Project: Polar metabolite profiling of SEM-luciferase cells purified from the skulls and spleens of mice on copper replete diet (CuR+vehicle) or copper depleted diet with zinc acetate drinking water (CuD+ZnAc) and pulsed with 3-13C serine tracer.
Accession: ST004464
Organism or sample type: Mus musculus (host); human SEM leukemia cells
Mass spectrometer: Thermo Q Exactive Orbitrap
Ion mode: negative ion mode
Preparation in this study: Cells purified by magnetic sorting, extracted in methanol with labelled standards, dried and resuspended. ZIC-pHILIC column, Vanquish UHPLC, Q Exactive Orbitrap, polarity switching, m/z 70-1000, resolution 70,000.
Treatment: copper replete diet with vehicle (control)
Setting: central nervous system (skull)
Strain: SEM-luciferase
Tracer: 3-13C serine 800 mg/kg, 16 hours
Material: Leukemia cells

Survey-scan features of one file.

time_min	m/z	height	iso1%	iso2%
9.60	217.990	1.1e6	-	-
9.60	614.081	6.7e5	-	-
9.60	140.056	6.4e5	-	-
9.60	629.082	6.1e5	-	-
9.60	605.118	5.7e5	-	-
9.60	403.557	5.2e5	-	-
9.60	773.111	4.6e5	-	-
9.60	382.552	4.1e5	-	-
9.60	558.083	3.4e5	-	-
9.60	263.041	3.2e5	-	-
9.60	278.061	2.8e5	-	-
9.60	340.999	2.5e5	-	-
9.60	377.074	2.4e5	-	-
9.62	444.034	3.3e6	-	-
9.62	464.099	9.6e5	-	-
9.62	510.042	6.8e5	-	-
9.62	695.092	6.1e5	-	-
9.62	726.075	5.9e5	-	-
9.62	129.026	5.4e5	-	-
9.62	381.982	3.9e5	-	-
9.62	261.029	3.9e5	-	-
9.62	116.007	3.5e5	-	-
9.62	197.972	3.4e5	-	-
9.62	180.005	2.7e5	-	-
9.64	911.122	1.5e6	49	-
9.64	986.133	1.1e6	25	-
9.64	585.054	8.9e5	-	-
9.64	411.060	8.7e5	-	-
9.64	454.573	7.9e5	51	-
9.64	282.029	6.9e5	-	-
9.64	175.989	4.8e5	-	-
9.64	369.023	4.4e5	-	-
9.64	166.015	4.3e5	-	-
9.64	219.052	3.7e5	-	-
9.64	167.989	2.8e5	-	-
9.64	95.962	2.7e5	-	-
9.66	267.074	2.1e6	21	-
9.66	377.035	1.5e6	27	-
9.66	316.045	1.2e6	-	-
9.66	771.100	1.0e6	-	-
9.66	555.065	1.0e6	30	-
9.66	193.036	7.7e5	-	-
9.66	564.075	5.1e5	-	-
9.66	233.031	4.5e5	-	-
9.66	370.017	3.8e5	-	-
9.66	651.063	3.1e5	-	-
9.66	259.047	2.8e5	-	-
9.66	112.004	2.3e5	-	-
9.68	630.076	8.0e5	-	-
9.68	140.057	7.3e5	-	-
9.68	318.988	6.9e5	-	-
9.68	140.021	3.8e5	-	-
9.68	149.028	3.6e5	-	-
9.68	460.007	3.0e5	-	-
9.68	335.044	2.4e5	-	-
9.68	166.055	2.4e5	-	-
9.70	399.044	1.1e6	-	-
9.70	943.091	7.7e5	-	-
9.70	228.997	6.8e5	-	-
9.70	417.054	3.8e5	-	-
9.70	182.994	3.3e5	-	-
9.70	247.047	3.2e5	-	-
9.70	101.036	2.4e5	-	-
9.70	115.077	2.1e5	-	-
9.70	180.031	1.8e5	-	-
9.72	661.050	2.6e6	-	-
9.72	802.071	2.2e6	-	-
9.72	520.029	1.6e6	-	-
9.72	161.994	1.4e6	-	-
9.72	231.028	7.5e5	-	-
9.72	755.079	6.6e5	55	-
9.72	154.981	6.3e5	-	-
9.72	542.010	6.2e5	-	-
9.72	118.999	5.3e5	-	-
9.72	241.961	4.8e5	-	-
9.72	712.058	4.1e5	-	-
9.72	140.000	3.9e5	-	-
9.72	727.059	3.5e5	-	-
9.72	285.026	2.7e5	-	-
9.72	869.075	2.6e5	-	-
9.74	379.009	3.4e6	-	-
9.74	759.030	2.4e6	-	-
9.74	400.991	1.9e6	-	-
9.74	415.038	1.1e6	-	-
9.74	900.049	8.1e5	-	-
9.74	489.995	6.1e5	-	-
9.74	728.055	5.8e5	-	-
9.74	421.056	4.7e5	-	-
9.74	426.939	4.6e5	-	-
9.74	184.062	3.3e5	-	-
9.74	461.076	2.4e5	-	-
9.74	281.250	2.3e5	-	-
9.74	174.963	2.0e5	-	-
9.76	259.971	3.8e6	-	-
9.76	618.008	2.6e6	-	-
9.76	424.043	2.0e6	-	-
9.76	498.968	7.5e5	-	-
9.76	381.050	4.6e5	-	-
9.76	562.076	4.1e5	-	-
9.76	200.974	3.9e5	-	-
